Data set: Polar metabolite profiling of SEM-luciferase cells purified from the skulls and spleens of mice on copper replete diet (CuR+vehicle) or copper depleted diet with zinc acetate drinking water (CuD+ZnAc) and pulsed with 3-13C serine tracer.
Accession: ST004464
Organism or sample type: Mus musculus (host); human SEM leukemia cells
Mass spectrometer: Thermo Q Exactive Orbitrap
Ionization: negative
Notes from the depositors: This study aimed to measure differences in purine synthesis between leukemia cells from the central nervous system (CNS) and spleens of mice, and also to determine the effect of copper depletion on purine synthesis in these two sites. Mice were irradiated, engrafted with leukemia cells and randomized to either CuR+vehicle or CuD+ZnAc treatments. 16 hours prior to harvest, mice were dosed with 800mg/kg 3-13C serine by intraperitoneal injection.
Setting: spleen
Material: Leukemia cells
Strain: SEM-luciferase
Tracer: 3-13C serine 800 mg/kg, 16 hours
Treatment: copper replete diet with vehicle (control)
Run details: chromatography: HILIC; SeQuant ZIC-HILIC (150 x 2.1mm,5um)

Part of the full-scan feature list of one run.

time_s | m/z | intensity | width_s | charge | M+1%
471 | 168.013 | 1.9e7 | 13 | - | -
471 | 94.981 | 1.1e7 | 10 | - | -
471 | 255.993 | 4.6e6 | 13 | 1 | 12
472 | 153.997 | 2.5e7 | 23 | - | -
472 | 128.036 | 6.8e6 | 13 | - | -
472 | 106.996 | 4.4e6 | 25 | 1 | 8
476 | 94.981 | 1.2e7 | 7 | - | -
476 | 124.008 | 3.9e6 | 5 | - | -
476 | 99.009 | 3.6e6 | 5 | - | -
477 | 175.025 | 1.2e9 | 7 | - | -
477 | 245.031 | 8.9e6 | 15 | - | -
478 | 346.057 | 5.0e6 | 12 | 1 | 19
479 | 375.039 | 1.4e7 | 8 | 1 | 13
479 | 112.988 | 3.7e6 | 8 | - | -
480 | 191.020 | 4.4e7 | 24 | 1 | 7
480 | 367.053 | 3.2e7 | 15 | 1 | 16
480 | 101.025 | 7.7e6 | 38 | - | -
480 | 393.049 | 3.7e6 | 10 | - | -
480 | 145.062 | 3.2e6 | 20 | - | -
482 | 119.035 | 3.8e6 | 14 | - | -
483 | 501.217 | 3.5e6 | 39 | - | -
485 | 175.025 | 8.5e9 | 7 | - | -
485 | 124.008 | 4.8e7 | 15 | 1 | 3
485 | 87.009 | 3.1e7 | 7 | - | -
486 | 174.018 | 3.3e7 | 40 | - | -
486 | 211.002 | 5.5e6 | 31 | - | -
487 | 300.040 | 2.7e7 | 16 | - | -
487 | 178.032 | 9.2e6 | 32 | - | -
489 | 322.022 | 6.6e6 | 17 | - | -
490 | 175.025 | 9.4e9 | 5 | - | -
490 | 87.009 | 3.8e7 | 9 | - | -
491 | 71.014 | 7.4e6 | 16 | - | -
491 | 83.014 | 3.3e6 | 53 | - | -
492 | 177.029 | 1.2e8 | 33 | - | -
492 | 175.017 | 7.9e7 | 13 | 1 | 6
492 | 154.999 | 5.0e6 | 5 | - | -
493 | 253.003 | 4.3e6 | 24 | - | -
494 | 175.088 | 1.8e7 | 21 | - | -
495 | 351.058 | 3.2e8 | 32 | 1 | 14
497 | 175.025 | 9.6e9 | 8 | 1 | 7
497 | 115.004 | 2.1e8 | 17 | 1 | 5
500 | 175.010 | 1.1e7 | 22 | - | -
500 | 175.040 | 9.8e6 | 31 | - | -
500 | 374.043 | 8.8e6 | 49 | - | -
500 | 85.030 | 4.9e6 | 30 | - | -
501 | 115.004 | 2.0e8 | 17 | - | -
501 | 175.018 | 7.4e7 | 18 | - | -
501 | 87.009 | 3.6e7 | 14 | - | -
501 | 113.025 | 1.5e7 | 36 | - | -
501 | 71.014 | 9.1e6 | 10 | - | -
501 | 86.001 | 3.4e6 | 25 | - | -
502 | 174.961 | 1.8e7 | 13 | - | -
505 | 153.997 | 2.9e7 | 18 | - | -
505 | 127.004 | 2.0e7 | 32 | - | -
506 | 175.018 | 6.8e7 | 21 | - | -
509 | 373.040 | 5.3e7 | 41 | - | -
509 | 175.001 | 4.5e6 | 6 | - | -
510 | 112.988 | 9.7e6 | 42 | - | -
511 | 87.009 | 2.6e7 | 5 | - | -
513 | 389.014 | 4.1e6 | 41 | - | -
515 | 359.044 | 4.8e7 | 45 | 1 | 16
515 | 358.048 | 1.3e7 | 45 | - | -
516 | 111.009 | 9.8e6 | 31 | - | -
516 | 175.090 | 5.6e6 | 10 | - | -
516 | 157.015 | 5.2e6 | 34 | - | -
517 | 229.977 | 4.2e6 | 11 | - | -
518 | 129.020 | 2.9e7 | 54 | - | -
518 | 406.010 | 1.0e7 | 10 | 1 | 17
518 | 573.033 | 7.0e6 | 10 | 1 | 18
518 | 182.010 | 5.7e6 | 18 | 1 | 22
518 | 368.057 | 4.5e6 | 49 | - | -
520 | 146.046 | 1.1e8 | 13 | 1 | 5
520 | 128.036 | 2.0e7 | 11 | 1 | 6
520 | 154.999 | 1.9e7 | 39 | - | -
520 | 106.996 | 1.3e7 | 14 | - | -
520 | 99.009 | 7.6e6 | 46 | - | -
520 | 489.086 | 4.3e6 | 10 | - | -
520 | 164.012 | 3.3e6 | 13 | - | -
521 | 313.054 | 4.2e7 | 13 | 1 | 19
521 | 156.023 | 2.0e7 | 13 | 2 | 15
521 | 138.020 | 1.4e7 | 14 | 1 | 6
521 | 94.981 | 1.1e7 | 13 | - | -
521 | 102.056 | 6.3e6 | 14 | - | -
522 | 367.053 | 3.4e7 | 52 | - | -
522 | 375.039 | 1.7e7 | 17 | 1 | 12
522 | 277.057 | 9.8e6 | 32 | - | -
522 | 309.020 | 5.7e6 | 13 | 1 | 17
522 | 397.000 | 5.6e6 | 15 | 1 | 19
522 | 393.050 | 4.1e6 | 20 | - | -
524 | 153.997 | 6.5e7 | 18 | - | -
524 | 129.020 | 2.7e7 | 10 | - | -
524 | 94.981 | 1.1e7 | 3 | - | -
525 | 99.009 | 6.1e6 | 7 | - | -
525 | 132.031 | 4.6e6 | 6 | - | -
525 | 169.992 | 3.6e6 | 105 | - | -
528 | 214.049 | 8.9e6 | 14 | 1 | 8
531 | 175.019 | 4.0e6 | 18 | - | -
532 | 132.031 | 1.8e7 | 12 | 1 | 5
532 | 106.996 | 1.2e7 | 17 | - | -
532 | 123.999 | 7.5e6 | 30 | - | -
532 | 101.025 | 5.2e6 | 16 | - | -
532 | 137.041 | 3.9e6 | 13 | - | -
536 | 131.083 | 3.3e6 | 15 | 1 | 7
537 | 343.996 | 3.3e6 | 14 | - | -
538 | 503.056 | 3.3e7 | 16 | 1 | 23
538 | 435.080 | 1.1e7 | 18 | 1 | 21
538 | 307.066 | 5.7e6 | 15 | - | -
539 | 304.062 | 2.2e7 | 15 | 1 | 14
539 | 506.060 | 1.0e7 | 16 | 1 | 17
540 | 153.997 | 7.7e7 | 14 | - | -
540 | 111.009 | 8.4e6 | 9 | - | -
541 | 128.036 | 9.1e6 | 10 | - | -
543 | 426.956 | 5.3e6 | 24 | 1 | 14
544 | 94.981 | 1.3e7 | 23 | - | -
544 | 106.996 | 1.2e7 | 10 | - | -
545 | 171.007 | 1.2e7 | 14 | 1 | 4
546 | 75.009 | 1.3e7 | 9 | - | -
546 | 354.995 | 4.6e6 | 12 | 1 | 19
546 | 218.031 | 3.4e6 | 55 | - | -
547 | 352.998 | 7.4e6 | 13 | - | -
549 | 135.030 | 9.4e6 | 20 | - | -
551 | 94.981 | 1.3e7 | 6 | - | -
551 | 101.025 | 7.9e6 | 9 | - | -
552 | 128.036 | 8.0e6 | 36 | - | -
552 | 385.064 | 7.9e6 | 36 | - | -
553 | 111.009 | 1.5e7 | 12 | - | -
554 | 85.030 | 5.6e6 | 10 | - | -
556 | 87.009 | 3.4e7 | 9 | - | -
556 | 94.981 | 1.2e7 | 8 | - | -
556 | 339.058 | 8.7e6 | 16 | 1 | 14
560 | 277.944 | 1.8e7 | 17 | 1 | 7
561 | 426.024 | 8.5e6 | 16 | - | -
561 | 127.004 | 7.2e6 | 6 | - | -
561 | 89.025 | 3.5e6 | 32 | - | -
562 | 99.009 | 1.3e7 | 6 | - | -
564 | 191.020 | 2.0e8 | 27 | 1 | 6
564 | 401.059 | 2.4e7 | 20 | 1 | 15
564 | 165.041 | 1.9e7 | 24 | 1 | 6
564 | 427.055 | 1.9e7 | 20 | - | -
564 | 426.059 | 4.6e6 | 22 | - | -
566 | 409.045 | 5.5e7 | 21 | 1 | 14
566 | 391.034 | 5.1e7 | 22 | 1 | 14
566 | 209.031 | 4.0e7 | 23 | 1 | 8
566 | 383.048 | 2.7e7 | 22 | 1 | 15
566 | 390.038 | 1.3e7 | 22 | - | -
567 | 147.030 | 1.8e8 | 24 | 1 | 5
567 | 129.020 | 1.5e8 | 25 | 1 | 6
567 | 87.009 | 4.9e7 | 14 | 1 | 3
567 | 111.009 | 2.6e7 | 14 | - | -
567 | 99.009 | 1.3e7 | 7 | 1 | 5
567 | 85.030 | 1.0e7 | 22 | 1 | 4
567 | 117.020 | 7.2e6 | 18 | 1 | 7
567 | 423.041 | 4.1e6 | 21 | - | -
567 | 302.534 | 3.8e6 | 15 | 1 | 9
568 | 101.025 | 1.6e7 | 22 | 1 | 5
568 | 606.077 | 1.0e7 | 15 | - | -
568 | 135.030 | 9.9e6 | 20 | - | -
568 | 83.014 | 4.6e6 | 29 | - | -
568 | 152.981 | 3.6e6 | 31 | - | -
569 | 408.048 | 1.4e7 | 21 | - | -
569 | 419.069 | 1.0e7 | 20 | 1 | 16
569 | 127.004 | 8.1e6 | 9 | - | -
569 | 341.074 | 7.0e6 | 30 | 1 | 14
570 | 94.981 | 1.3e7 | 158 | - | -
573 | 99.009 | 1.2e7 | 12 | - | -
573 | 106.996 | 9.8e6 | 13 | - | -
576 | 101.025 | 1.0e7 | 7 | - | -
577 | 153.997 | 4.5e7 | 10 | - | -
578 | 140.012 | 3.0e7 | 7 | 1 | 4
578 | 127.004 | 6.3e6 | 8 | 1 | 4
579 | 347.041 | 1.2e7 | 14 | 1 | 18
579 | 407.029 | 1.0e7 | 13 | 1 | 16
579 | 425.040 | 5.0e6 | 14 | 1 | 13
581 | 245.972 | 4.6e6 | 17 | 1 | 8
582 | 423.024 | 3.7e6 | 13 | 1 | 15
583 | 140.012 | 3.6e7 | 14 | 1 | 4
583 | 163.025 | 2.4e7 | 15 | 1 | 5
583 | 207.015 | 2.2e7 | 15 | 1 | 7
583 | 105.020 | 1.2e7 | 15 | 1 | 4
583 | 75.009 | 1.2e7 | 15 | 1 | 3
588 | 175.025 | 9.3e7 | 23 | - | -
589 | 135.030 | 8.9e6 | 14 | - | -
589 | 123.999 | 6.8e6 | 12 | - | -
593 | 153.997 | 5.5e7 | 27 | - | -
595 | 133.015 | 4.8e6 | 5 | - | -
597 | 135.030 | 8.7e6 | 5 | - | -
601 | 96.970 | 1.3e7 | 17 | - | -
601 | 128.036 | 7.4e6 | 23 | - | -
601 | 365.038 | 6.3e6 | 27 | 1 | 15
603 | 129.020 | 2.3e7 | 8 | - | -
603 | 179.057 | 5.2e6 | 17 | 1 | 6
605 | 133.015 | 6.3e7 | 7 | 1 | 5
605 | 173.010 | 1.8e7 | 15 | - | -
606 | 170.994 | 3.3e6 | 16 | - | -
610 | 173.010 | 1.9e7 | 5 | 1 | 7
610 | 135.030 | 1.0e7 | 13 | - | -
611 | 111.009 | 1.2e7 | 21 | - | -
611 | 445.055 | 4.1e6 | 13 | 1 | 14
611 | 323.063 | 3.3e6 | 35 | 1 | 15
612 | 96.970 | 1.1e7 | 16 | - | -
612 | 123.999 | 6.8e6 | 6 | - | -
613 | 173.010 | 1.8e7 | 8 | - | -
614 | 175.025 | 7.4e7 | 29 | - | -
614 | 127.004 | 4.7e6 | 8 | - | -
615 | 106.996 | 1.3e7 | 45 | - | -
615 | 123.999 | 7.1e6 | 5 | - | -
620 | 128.036 | 7.5e6 | 23 | - | -
620 | 127.004 | 4.3e6 | 22 | - | -
621 | 153.997 | 6.0e7 | 31 | - | -
621 | 123.999 | 7.1e6 | 15 | - | -
625 | 136.034 | 9.6e6 | 17 | - | -
626 | 135.030 | 2.1e8 | 17 | 1 | 0
626 | 207.015 | 4.9e7 | 15 | 1 | 7
626 | 422.028 | 3.1e7 | 17 | - | -
627 | 423.024 | 1.3e8 | 16 | 1 | 14
629 | 565.050 | 5.4e6 | 15 | 1 | 21
631 | 96.970 | 6.5e6 | 10 | - | -
635 | 505.990 | 2.4e7 | 15 | 1 | 18
635 | 407.029 | 4.7e6 | 31 | - | -
635 | 426.023 | 4.6e6 | 17 | - | -
635 | 263.476 | 3.5e6 | 15 | 2 | 27
638 | 527.958 | 3.3e6 | 16 | - | -
639 | 105.020 | 5.1e6 | 6 | - | -
641 | 391.034 | 3.9e6 | 20 | - | -
642 | 128.036 | 6.8e6 | 100 | - | -
642 | 127.004 | 3.5e6 | 6 | - | -
643 | 123.999 | 7.9e6 | 12 | - | -
647 | 123.999 | 8.1e6 | 6 | - | -
650 | 175.025 | 5.6e7 | 15 | - | -
653 | 129.020 | 9.2e6 | 14 | - | -
654 | 153.997 | 6.6e7 | 22 | - | -
655 | 123.999 | 8.4e6 | 9 | - | -
657 | 118.999 | 1.5e7 | 9 | 1 | 4
664 | 106.996 | 1.7e7 | 43 | - | -
665 | 111.009 | 4.4e6 | 15 | - | -
668 | 153.997 | 7.2e7 | 22 | - | -
668 | 123.999 | 9.7e6 | 21 | - | -
668 | 129.020 | 7.8e6 | 6 | - | -
669 | 111.009 | 3.5e6 | 25 | - | -
671 | 88.988 | 1.3e7 | 5 | - | -
671 | 267.036 | 4.5e6 | 16 | 1 | 8
672 | 175.025 | 5.4e7 | 25 | - | -
672 | 313.005 | 3.4e6 | 19 | 1 | 7
677 | 165.041 | 2.3e7 | 15 | 1 | 5
677 | 209.031 | 1.2e7 | 15 | 1 | 7
681 | 88.988 | 1.1e8 | 15 | 1 | 2
681 | 307.012 | 5.6e6 | 11 | 1 | 11
682 | 220.940 | 1.2e7 | 12 | 1 | 3
685 | 153.997 | 5.6e7 | 5 | - | -
685 | 175.025 | 5.3e7 | 5 | - | -
685 | 123.999 | 6.9e6 | 6 | - | -
689 | 175.025 | 6.0e7 | 8 | - | -
690 | 135.030 | 6.4e6 | 8 | - | -
691 | 129.020 | 6.4e6 | 8 | - | -
692 | 153.997 | 7.3e7 | 8 | - | -
695 | 123.999 | 9.5e6 | 9 | - | -
696 | 96.960 | 5.9e6 | 18 | - | -
698 | 153.997 | 7.6e7 | 6 | - | -
703 | 154.015 | 2.2e7 | 15 | 1 | 7
703 | 216.016 | 8.5e6 | 16 | 1 | 7
703 | 198.004 | 6.1e6 | 60 | - | -
703 | 124.017 | 3.2e6 | 8 | 1 | 8
704 | 96.960 | 4.8e6 | 5 | - | -
704 | 123.009 | 4.2e6 | 11 | 1 | 7
705 | 153.997 | 8.2e7 | 8 | - | -
705 | 129.020 | 7.2e6 | 18 | - | -
705 | 135.030 | 5.8e6 | 30 | - | -
705 | 111.009 | 5.4e6 | 47 | - | -
705 | 333.048 | 4.0e6 | 27 | - | -
706 | 191.020 | 4.8e7 | 18 | 1 | 7
708 | 482.963 | 7.2e6 | 15 | 1 | 13
709 | 155.993 | 3.9e6 | 132 | - | -
713 | 88.988 | 3.7e6 | 23 | - | -
720 | 175.025 | 3.7e7 | 29 | - | -
720 | 129.020 | 1.2e7 | 12 | - | -
722 | 213.982 | 1.9e7 | 20 | 1 | 9
722 | 110.991 | 8.9e6 | 14 | 1 | 8
722 | 152.989 | 7.1e6 | 19 | - | -
723 | 198.990 | 5.7e7 | 20 | - | -
723 | 197.978 | 5.6e6 | 16 | - | -
724 | 153.997 | 3.4e8 | 18 | 1 | 7
724 | 106.996 | 8.7e7 | 18 | 1 | 7
724 | 123.999 | 4.6e7 | 15 | 1 | 6
724 | 122.991 | 6.4e6 | 12 | 1 | 6
724 | 136.994 | 4.7e6 | 20 | - | -
726 | 197.987 | 7.7e8 | 20 | - | -
726 | 199.983 | 3.5e7 | 20 | 1 | 7
726 | 199.991 | 5.4e6 | 19 | - | -
732 | 106.996 | 4.9e7 | 8 | - | -
732 | 129.020 | 2.0e7 | 19 | 1 | 6
732 | 173.010 | 1.8e7 | 11 | 1 | 7
743 | 175.025 | 3.2e7 | 29 | - | -
747 | 129.020 | 6.3e6 | 8 | - | -
748 | 94.981 | 1.1e7 | 86 | - | -
752 | 216.016 | 8.0e6 | 28 | 1 | 7
753 | 116.983 | 1.6e7 | 22 | 1 | 4
753 | 198.005 | 1.0e7 | 60 | - | -
763 | 129.020 | 5.6e6 | 33 | - | -
763 | 135.030 | 5.4e6 | 20 | - | -
772 | 189.005 | 1.8e7 | 14 | 1 | 6
774 | 347.027 | 1.4e7 | 19 | 1 | 13
776 | 175.025 | 2.8e7 | 6 | - | -
786 | 175.025 | 3.2e7 | 29 | - | -
786 | 135.030 | 5.1e6 | 39 | - | -
788 | 129.020 | 4.9e6 | 20 | - | -
798 | 127.004 | 5.8e6 | 26 | 1 | 6
811 | 129.020 | 4.7e6 | 7 | - | -
814 | 289.021 | 4.9e6 | 15 | - | -
817 | 320.063 | 1.0e7 | 13 | 1 | 14
817 | 302.053 | 3.9e6 | 12 | 1 | 16
818 | 175.025 | 2.8e7 | 14 | - | -
818 | 135.030 | 4.6e6 | 12 | - | -
825 | 153.997 | 1.5e7 | 14 | - | -
825 | 129.020 | 4.8e6 | 21 | - | -
830 | 175.025 | 2.4e7 | 5 | - | -
830 | 94.981 | 1.0e7 | 20 | - | -
836 | 175.025 | 2.3e7 | 12 | - | -
836 | 153.997 | 1.2e7 | 12 | - | -
843 | 347.027 | 5.3e6 | 20 | 1 | 14
849 | 153.997 | 1.3e7 | 8 | - | -
849 | 135.030 | 4.4e6 | 28 | - | -
859 | 153.997 | 1.2e7 | 20 | - | -
859 | 129.020 | 3.9e6 | 46 | - | -
867 | 175.025 | 2.3e7 | 18 | - | -
874 | 175.025 | 2.2e7 | 5 | - | -
877 | 153.997 | 1.2e7 | 14 | - | -
877 | 135.030 | 4.5e6 | 14 | - | -
893 | 175.025 | 1.8e7 | 8 | - | -
898 | 94.981 | 9.9e6 | 7 | - | -
898 | 135.030 | 4.2e6 | 5 | - | -
903 | 175.025 | 2.1e7 | 12 | - | -
904 | 153.997 | 1.0e7 | 6 | - | -
904 | 135.030 | 4.2e6 | 13 | - | -
904 | 129.020 | 3.5e6 | 8 | - | -
912 | 129.020 | 3.6e6 | 8 | - | -
916 | 135.030 | 3.7e6 | 5 | - | -
919 | 410.961 | 2.2e7 | 21 | 1 | 16
919 | 213.982 | 7.1e6 | 30 | 1 | 7
921 | 153.997 | 1.2e7 | 15 | - | -
922 | 129.020 | 3.8e6 | 13 | - | -
932 | 153.997 | 1.3e7 | 18 | - | -
932 | 94.981 | 1.1e7 | 26 | - | -
932 | 135.030 | 4.7e6 | 22 | - | -
932 | 129.020 | 3.7e6 | 19 | - | -
936 | 175.025 | 1.6e7 | 31 | - | -
945 | 175.025 | 1.6e7 | 12 | - | -
951 | 135.030 | 4.0e6 | 12 | - | -
955 | 175.025 | 1.6e7 | 7 | - | -
965 | 153.997 | 1.1e7 | 26 | - | -
965 | 94.981 | 9.9e6 | 11 | - | -
965 | 135.030 | 4.2e6 | 14 | - | -
965 | 129.020 | 3.4e6 | 91 | - | -
969 | 175.025 | 1.7e7 | 19 | - | -
972 | 94.981 | 9.0e6 | 9 | - | -
984 | 153.997 | 9.8e6 | 20 | - | -
985 | 135.030 | 3.8e6 | 17 | - | -
992 | 175.025 | 1.6e7 | 14 | - | -
997 | 175.025 | 1.3e7 | 12 | - | -
1002 | 153.997 | 9.2e6 | 12 | - | -
1009 | 175.025 | 1.1e7 | 26 | - | -
1013 | 153.997 | 9.8e6 | 26 | - | -
1014 | 135.030 | 4.1e6 | 26 | - | -
1022 | 94.981 | 8.3e6 | 8 | - | -
1038 | 153.997 | 9.6e6 | 14 | - | -
1046 | 175.025 | 1.0e7 | 14 | - | -
